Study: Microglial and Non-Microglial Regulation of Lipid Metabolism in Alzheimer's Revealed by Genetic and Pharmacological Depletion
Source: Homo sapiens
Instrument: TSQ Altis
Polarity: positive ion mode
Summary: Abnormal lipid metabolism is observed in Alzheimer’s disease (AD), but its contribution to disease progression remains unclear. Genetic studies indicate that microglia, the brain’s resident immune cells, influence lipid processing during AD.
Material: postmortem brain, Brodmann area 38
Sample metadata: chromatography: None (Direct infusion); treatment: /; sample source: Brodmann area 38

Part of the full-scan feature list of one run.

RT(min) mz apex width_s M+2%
6.64 633.8 6.3e4 6 -
6.64 751.3 5.9e4 14 -
6.64 608.2 4.2e4 10 -
6.64 689.8 3.7e4 4 -
6.64 898.7 3.6e4 8 -
6.64 901.8 3.2e4 20 -
6.64 981.8 1.9e4 10 -
6.65 833.7 4.9e4 10 -
6.65 803.3 4.8e4 5 -
6.65 633.4 4.0e4 6 -
6.65 863.7 3.9e4 17 -
6.65 621.3 3.8e4 8 -
6.65 856.6 3.8e4 14 -
6.65 648.1 3.8e4 6 -
6.65 612.6 3.6e4 6 -
6.65 885.5 3.3e4 10 -
6.65 642.2 3.3e4 5 -
6.65 958.7 3.0e4 14 -
6.65 927.5 2.6e4 13 -
6.65 983.4 2.5e4 12 -
6.65 908.0 2.4e4 10 -
6.65 891.0 2.2e4 22 -
6.65 904.1 1.8e4 8 -
6.67 828.7 5.8e4 7 -
6.67 791.2 5.8e4 7 -
6.67 724.2 5.7e4 6 -
6.67 841.5 5.6e4 15 -
6.67 720.2 4.5e4 23 -
6.67 878.4 3.6e4 14 -
6.67 614.8 3.1e4 8 -
6.67 622.7 3.1e4 17 -
6.67 961.7 2.8e4 10 -
6.67 889.4 2.6e4 15 -
6.67 976.2 2.2e4 6 -
6.67 880.1 2.1e4 3 -
6.67 939.9 2.1e4 6 -
6.67 964.9 1.9e4 8 -
6.68 784.8 1.1e5 5 -
6.68 670.4 7.9e4 9 -
6.68 702.4 4.3e4 6 -
6.68 662.4 3.9e4 11 -
6.68 684.2 3.5e4 7 -
6.68 635.1 3.5e4 18 -
6.68 894.5 2.9e4 10 -
6.68 875.9 2.6e4 5 -
6.68 955.2 2.4e4 8 -
6.68 993.5 2.4e4 16 -
6.68 918.2 1.9e4 11 -
6.68 968.7 1.8e4 15 -
6.68 965.7 9.8e3 9 -
6.69 665.1 5.6e4 13 -
6.69 714.0 4.5e4 8 -
6.69 650.7 4.2e4 11 -
6.69 635.6 3.7e4 6 -
6.69 896.9 3.0e4 10 -
6.69 852.3 2.8e4 7 -
6.69 911.8 2.4e4 12 -
6.69 918.9 1.6e4 12 -
6.71 697.5 6.1e4 20 -
6.71 686.3 5.9e4 9 -
6.71 869.9 5.0e4 5 -
6.71 710.5 4.7e4 22 -
6.71 832.9 4.6e4 6 -
6.71 880.5 3.6e4 6 -
6.71 934.8 3.5e4 5 -
6.71 884.5 3.3e4 10 -
6.71 960.6 3.3e4 10 -
6.71 919.6 3.0e4 14 -
6.71 917.6 2.7e4 5 -
6.71 974.0 2.4e4 10 -
6.71 971.8 1.7e4 7 -
6.72 746.5 6.6e4 10 -
6.72 712.7 5.5e4 15 -
6.72 750.9 4.6e4 9 -
6.72 831.1 3.9e4 7 -
6.72 922.7 2.4e4 8 -
6.73 732.3 8.3e4 9 -
6.73 624.4 4.6e4 11 -
6.73 630.2 4.3e4 12 -
6.73 651.6 4.2e4 9 -
6.73 661.3 3.3e4 4 -
6.73 968.4 2.7e4 6 -
6.73 828.1 2.7e4 12 -
6.73 974.8 2.6e4 7 -
6.73 902.2 2.6e4 4 -
6.73 977.7 2.0e4 10 -
6.75 722.5 6.6e4 18 -
6.75 669.5 6.3e4 26 -
6.75 636.9 5.5e4 7 -
6.75 844.8 5.3e4 26 -
6.75 691.6 5.1e4 6 -
6.75 726.4 4.9e4 13 -
6.75 827.7 4.5e4 12 -
6.75 666.1 4.4e4 9 -
6.75 898.3 3.6e4 21 -
6.75 888.0 3.2e4 10 -
6.75 970.6 3.0e4 6 -
6.75 905.5 2.6e4 6 -
6.75 902.9 2.6e4 3 -
6.75 953.5 2.2e4 13 -
